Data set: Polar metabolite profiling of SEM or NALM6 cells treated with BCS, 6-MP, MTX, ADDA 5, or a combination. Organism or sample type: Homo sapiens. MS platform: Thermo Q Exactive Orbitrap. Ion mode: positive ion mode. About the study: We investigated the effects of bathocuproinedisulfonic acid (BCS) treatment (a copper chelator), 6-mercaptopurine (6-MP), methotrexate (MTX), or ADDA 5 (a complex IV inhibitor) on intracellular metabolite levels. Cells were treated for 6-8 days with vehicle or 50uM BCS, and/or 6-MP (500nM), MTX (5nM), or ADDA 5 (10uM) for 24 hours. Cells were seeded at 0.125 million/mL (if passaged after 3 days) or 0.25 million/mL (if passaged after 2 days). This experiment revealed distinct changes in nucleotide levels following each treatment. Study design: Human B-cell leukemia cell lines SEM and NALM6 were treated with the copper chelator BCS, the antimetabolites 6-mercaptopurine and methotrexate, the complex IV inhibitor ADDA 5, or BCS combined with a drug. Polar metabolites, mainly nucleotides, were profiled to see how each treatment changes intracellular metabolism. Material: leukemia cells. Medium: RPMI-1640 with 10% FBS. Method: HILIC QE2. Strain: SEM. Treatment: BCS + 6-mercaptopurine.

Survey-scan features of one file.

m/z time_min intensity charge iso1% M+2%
76.039 0.07 1.9e6 - - -
112.087 0.09 4.9e6 - - -
123.079 0.09 3.9e6 - - -
110.071 0.09 3.7e6 - - -
154.990 0.09 2.3e6 - - -
85.076 0.12 3.4e7 1 4 -
122.071 0.22 6.3e6 - - -
103.087 0.22 2.4e6 - - -
115.050 0.22 1.7e6 - - -
76.039 0.22 1.6e6 - - -
101.071 0.24 1.5e7 1 4 -
140.082 0.24 9.5e6 - - -
83.060 0.24 7.4e6 - - -
149.082 0.24 4.7e6 - - -
142.097 0.24 4.4e6 1 7 -
97.076 0.24 2.8e6 - - -
99.075 0.24 2.3e6 - - -
111.066 0.24 2.0e6 - - -
107.060 0.24 1.8e6 - - -
124.087 0.27 2.3e8 - - -
81.045 0.27 5.2e6 - - -
122.071 0.29 6.0e6 - - -
98.071 0.37 5.2e7 1 4 -
130.159 0.37 2.9e6 1 10 -
85.040 0.37 2.4e6 - - -
118.086 0.37 2.4e6 - - -
85.076 0.39 3.0e7 - - -
100.063 0.47 2.5e6 - - -
124.087 0.54 2.5e8 1 7 -
85.076 0.54 2.6e7 - - -
81.045 0.57 6.2e6 - - -
101.071 0.57 6.2e6 - - -
123.079 0.57 3.7e6 - - -
100.063 0.59 1.8e6 - - -
124.082 0.62 1.7e6 - - -
85.076 0.69 3.3e7 1 4 -
101.071 0.69 1.0e7 - - -
83.060 0.69 5.7e6 - - -
81.045 0.69 5.0e6 - - -
142.098 0.69 3.9e6 - - -
76.039 0.69 1.6e6 - - -
99.075 0.72 2.2e6 - - -
103.087 0.74 3.6e6 - - -
73.076 0.74 1.8e6 - - -
155.093 0.74 1.8e6 - - -
117.066 0.74 1.5e6 - - -
122.071 0.77 7.0e6 - - -
137.082 0.77 4.8e6 - - -
140.082 0.87 7.0e6 - - -
85.076 0.89 2.8e7 1 4 -
125.090 0.89 1.5e7 - - -
101.071 0.89 1.2e7 1 5 -
83.060 0.89 7.4e6 - - -
81.045 0.89 5.3e6 - - -
167.093 0.89 5.2e6 - - -
110.071 0.89 3.0e6 - - -
97.076 0.89 2.3e6 - - -
99.075 0.89 2.2e6 - - -
111.067 0.89 2.0e6 - - -
100.063 0.89 1.8e6 - - -
112.051 0.89 1.6e6 - - -
87.092 0.92 2.4e6 - - -
107.060 0.92 1.6e6 - - -
118.086 1.02 2.1e6 - - -
112.087 1.09 2.1e6 - - -
98.071 1.12 5.1e7 - - -
101.071 1.12 1.0e7 - - -
83.060 1.12 6.7e6 - - -
81.045 1.12 5.4e6 - - -
111.067 1.12 1.7e6 - - -
122.071 1.14 5.4e6 - - -
85.040 1.14 2.2e6 - - -
137.082 1.17 4.3e6 - - -
103.087 1.17 2.7e6 - - -
85.076 1.24 2.9e7 1 4 -
85.076 1.37 1.6e7 - - -
83.060 1.44 6.0e6 - - -
98.071 1.47 4.7e7 - - -
122.071 1.47 6.0e6 - - -
124.087 1.49 2.6e8 - - -
103.087 1.52 3.0e6 - - -
118.086 1.54 2.7e6 - - -
85.076 1.57 3.0e7 - - -
98.071 1.64 5.2e7 1 5 -
81.045 1.64 5.1e6 - - -
97.076 1.64 2.5e6 - - -
111.066 1.64 1.9e6 1 6 -
76.039 1.64 1.6e6 - - -
119.082 1.64 1.6e6 - - -
85.076 1.67 3.5e7 - - -
101.071 1.67 1.4e7 - - -
140.082 1.67 8.6e6 - - -
115.050 1.67 1.8e6 - - -
101.035 1.67 1.8e6 - - -
125.082 1.72 3.3e6 - - -
904.589 1.77 4.9e6 1 51 22
790.558 1.77 3.8e6 1 52 19
627.533 1.77 2.9e6 1 43 -
768.551 1.79 5.2e6 - - -
724.525 1.82 2.0e6 - - -
98.071 1.92 5.3e7 1 4 -
760.582 1.92 4.1e7 1 46 13
85.076 1.92 2.9e7 - - -
786.598 1.92 2.1e7 1 50 -
732.552 1.92 1.7e7 1 44 30
810.598 1.92 1.6e7 1 50 24
101.071 1.92 1.6e7 - - -
808.583 1.92 1.4e7 1 54 -
782.567 1.92 1.4e7 1 47 -
758.567 1.92 1.4e7 1 43 -
788.613 1.92 1.2e7 1 44 11
376.258 1.92 1.2e7 1 24 -
703.573 1.92 1.1e7 1 38 14
393.285 1.92 1.0e7 1 21 3
399.250 1.92 9.0e6 1 20 -
83.060 1.92 7.7e6 - - -
784.581 1.92 6.0e6 1 50 -
149.060 1.92 5.4e6 1 11 -
81.045 1.92 5.3e6 - - -
768.587 1.92 5.3e6 1 46 20
794.603 1.92 5.1e6 1 44 -
796.618 1.92 4.0e6 1 52 20
311.185 1.92 3.9e6 1 18 -
442.037 1.92 3.7e6 1 17 -
99.055 1.92 3.6e6 - - -
746.604 1.92 3.5e6 1 45 19
746.568 1.92 3.5e6 1 48 14
806.567 1.92 3.2e6 1 49 -
706.536 1.92 3.0e6 1 47 13
718.573 1.92 3.0e6 1 50 -
752.556 1.92 2.8e6 1 51 17
834.599 1.92 2.8e6 1 51 -
832.583 1.92 2.7e6 1 52 -
184.073 1.92 2.6e6 - - -
766.571 1.92 2.6e6 1 50 -
769.554 1.92 2.5e6 1 32 -
836.613 1.92 2.5e6 1 59 -
730.537 1.92 2.4e6 1 48 -
766.535 1.92 2.3e6 - - -
111.066 1.92 2.3e6 - - -
434.311 1.92 2.3e6 1 25 -
780.551 1.92 2.1e6 1 48 -
474.009 1.92 2.0e6 1 17 10
84.509 1.92 1.8e6 - - -
772.582 1.92 1.8e6 1 44 -
774.597 1.92 1.7e6 1 45 -
239.127 1.92 1.6e6 1 13 -
441.126 1.92 1.6e6 1 31 -
830.568 1.92 1.6e6 1 53 -
744.552 1.92 1.6e6 1 50 -
140.082 1.94 8.9e6 - - -
126.102 1.94 6.7e6 1 9 -
122.071 1.94 6.6e6 - - -
112.087 1.94 6.0e6 - - -
149.082 1.94 5.1e6 - - -
111.092 1.94 2.6e6 - - -
107.060 1.94 2.0e6 - - -
85.076 2.01 2.7e7 - - -
149.060 2.01 4.9e6 - - -
524.371 2.01 2.4e6 1 38 -
264.078 2.01 1.6e6 - - -
335.105 2.06 3.6e6 1 15 -
228.196 2.06 1.8e6 - - -
137.082 2.11 4.8e6 - - -
160.043 2.14 3.7e6 - - -
176.071 2.14 2.4e6 - - -
100.063 2.14 2.4e6 - - -
111.066 2.14 2.0e6 - - -
124.082 2.14 1.9e6 - - -
226.180 2.16 1.7e7 1 14 -
376.259 2.16 3.0e6 - - -
198.185 2.16 2.1e6 - - -
834.599 2.16 1.9e6 - - -
496.339 2.16 1.9e6 1 31 -
836.613 2.16 1.7e6 1 62 -
99.079 2.16 1.7e6 - - -
832.584 2.16 1.6e6 - - -
184.073 2.16 1.6e6 - - -
124.082 2.16 1.6e6 - - -
180.175 2.16 1.5e6 - - -
244.190 2.19 3.5e6 1 17 -
85.076 2.21 3.3e7 - - -
459.067 2.23 2.7e6 1 24 -
85.076 2.26 3.5e7 - - -
101.071 2.26 1.8e7 1 3 -
112.087 2.26 1.1e7 1 5 -
140.082 2.26 9.9e6 1 7 -
103.087 2.26 8.3e6 1 5 -
137.082 2.26 6.0e6 - - -
110.071 2.26 5.3e6 1 5 -
97.076 2.26 4.7e6 1 6 50
87.092 2.26 4.5e6 - - -
73.076 2.26 4.0e6 - - -
111.092 2.26 3.4e6 1 8 16
136.087 2.26 3.1e6 1 7 -
154.097 2.26 2.8e6 - - -
155.093 2.26 2.4e6 - - -
115.087 2.26 2.4e6 - - -
128.082 2.26 2.3e6 - - -
113.071 2.26 2.3e6 - - -
